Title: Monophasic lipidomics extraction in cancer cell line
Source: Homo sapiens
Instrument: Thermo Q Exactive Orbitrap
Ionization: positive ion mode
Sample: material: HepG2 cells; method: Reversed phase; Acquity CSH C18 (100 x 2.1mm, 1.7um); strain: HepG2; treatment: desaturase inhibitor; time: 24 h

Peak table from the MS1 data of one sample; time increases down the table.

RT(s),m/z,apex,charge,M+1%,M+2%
559,782.570,4.3e6,1,54,-
559,752.602,1.6e6,1,49,11
559,641.515,5.7e5,1,56,-
559,568.567,5.5e5,1,45,-
559,313.274,4.8e5,1,21,-
559,804.548,4.4e5,1,47,-
559,817.724,4.3e5,1,48,-
559,623.503,2.7e5,-,-,-
559,482.405,2.5e5,-,-,-
560,550.629,5.2e6,1,41,9
560,534.525,4.5e6,1,41,8
560,960.699,1.3e6,1,61,-
560,982.681,8.2e5,1,57,25
560,596.573,6.3e5,1,41,-
560,574.518,4.7e5,1,44,-
560,788.518,4.1e5,-,-,-
560,265.143,3.3e5,-,-,-
560,908.477,3.0e5,-,-,-
560,778.590,3.0e5,-,-,-
560,665.595,2.8e5,1,53,-
560,610.588,2.6e5,-,-,-
560,625.625,2.1e5,1,50,-
560,772.622,3.6e6,1,47,-
560,639.641,2.9e6,1,42,12
560,956.665,2.8e6,1,54,19
560,796.622,1.8e6,1,44,-
560,653.657,7.9e5,1,44,-
560,916.672,5.5e5,1,45,-
560,842.564,4.4e5,1,60,-
560,672.557,3.8e5,1,45,-
560,582.510,3.4e5,1,46,-
560,697.479,2.8e5,-,-,-
560,1076.623,2.6e5,1,59,-
560,300.145,2.2e5,-,-,-
560,1098.414,2.2e5,-,-,-
560,699.567,2.1e5,-,-,-
561,934.683,4.5e6,1,55,18
561,700.591,6.0e5,1,47,-
561,516.515,3.9e5,1,44,-
561,687.579,3.3e5,1,28,-
561,828.670,2.1e5,-,-,-
561,329.005,2.1e5,-,-,-
561,984.471,2.1e5,1,46,-
561,540.536,3.1e6,1,37,-
561,663.497,3.0e6,1,45,12
561,886.495,1.2e6,1,48,14
561,679.471,7.3e5,-,-,-
561,728.621,7.3e5,1,55,-
561,492.405,6.0e5,1,31,-
561,627.641,5.7e5,-,-,-
561,1104.431,3.3e5,1,53,-
561,621.630,3.2e5,1,49,-
561,742.637,2.2e5,-,-,-
562,822.637,1.2e6,1,49,-
562,732.591,8.9e5,1,45,-
562,262.907,4.2e5,-,-,-
562,413.267,2.6e5,-,-,-
562,392.942,2.6e5,-,-,-
562,474.826,2.5e5,-,-,-
562,274.274,2.2e5,-,-,-
562,728.522,2.0e5,1,56,-
562,572.803,2.0e5,-,-,-
563,452.844,3.3e5,-,-,-
563,864.576,2.9e5,1,51,-
563,373.912,2.6e5,-,-,-
563,366.264,2.4e6,1,23,-
563,816.547,1.6e6,1,53,21
563,478.389,1.4e6,1,34,8
563,689.512,9.9e5,1,45,17
563,354.285,9.7e5,-,-,-
563,1052.693,9.2e5,1,60,24
563,301.141,9.2e5,1,20,-
563,380.280,7.6e5,1,24,-
563,582.546,7.0e5,1,40,-
563,564.535,5.1e5,1,37,-
563,382.866,4.1e5,-,-,-
563,936.510,3.7e5,1,56,-
563,754.635,3.3e5,1,56,-
563,847.690,3.2e5,1,57,-
563,705.485,2.3e5,1,57,-
563,430.862,2.0e5,-,-,-
564,684.557,5.0e6,1,51,15
564,842.592,1.3e6,1,48,15
564,972.736,6.3e5,1,58,18
564,566.551,5.5e5,1,40,-
564,711.567,4.3e5,-,-,-
564,934.640,3.4e5,-,-,-
564,613.480,3.4e5,-,-,-
564,614.485,3.0e5,-,-,-
564,846.601,2.7e5,1,76,-
564,1130.448,2.7e5,1,57,-
564,994.718,2.5e5,-,-,-
564,712.589,2.4e5,-,-,-
564,782.606,2.1e5,1,49,-
564,1096.657,2.0e5,-,-,-
564,1102.446,2.0e5,-,-,-
565,792.552,5.5e6,1,52,-
565,608.526,1.6e6,1,37,10
565,773.654,1.4e6,1,48,-
565,888.647,1.4e6,1,64,-
